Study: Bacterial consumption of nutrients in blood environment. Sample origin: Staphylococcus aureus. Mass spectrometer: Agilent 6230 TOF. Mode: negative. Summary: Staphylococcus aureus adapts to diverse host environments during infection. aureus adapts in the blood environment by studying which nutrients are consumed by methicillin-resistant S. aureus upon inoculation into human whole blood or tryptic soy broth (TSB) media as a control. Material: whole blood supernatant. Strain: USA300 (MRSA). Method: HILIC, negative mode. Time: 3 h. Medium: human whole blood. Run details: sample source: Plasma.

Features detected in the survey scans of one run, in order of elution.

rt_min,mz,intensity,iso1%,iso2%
18.26,262.931,7.0e3,-,-
18.26,222.953,6.2e3,-,-
18.27,1037.998,9.8e3,-,-
18.29,354.916,7.4e3,-,-
18.29,522.835,7.4e3,-,-
18.29,482.863,6.6e3,-,-
18.29,474.868,6.2e3,-,-
18.31,206.958,6.9e3,-,-
18.31,446.872,6.1e3,-,-
18.32,486.866,7.5e3,-,-
18.32,484.871,6.9e3,-,-
18.32,360.884,6.3e3,-,-
18.36,209.955,1.7e4,-,-
18.36,90.128,1.7e4,-,-
18.36,262.928,9.2e3,-,-
18.36,186.972,8.2e3,-,-
18.36,354.923,8.2e3,-,-
18.39,212.954,1.0e4,-,-
18.41,196.951,1.0e4,-,-
18.41,290.936,9.6e3,-,-
18.42,452.861,7.2e3,-,-
18.46,258.921,8.6e3,-,-
18.46,262.930,8.4e3,-,-
18.47,116.955,6.2e3,-,-
18.47,452.857,6.2e3,-,-
18.47,490.865,6.1e3,-,-
18.51,392.897,1.1e4,-,-
18.52,236.948,7.2e3,-,-
18.54,312.906,7.2e3,-,-
18.56,566.854,7.6e3,-,-
18.57,211.960,8.3e3,-,-
18.57,436.872,7.8e3,-,-
18.57,322.920,7.2e3,-,-
18.57,276.925,7.1e3,-,-
18.57,524.833,6.1e3,-,-
18.59,322.923,6.9e3,-,-
18.59,116.927,6.5e3,-,-
18.61,460.869,7.9e3,-,-
18.62,155.004,3.4e4,-,-
18.62,196.950,1.1e4,-,-
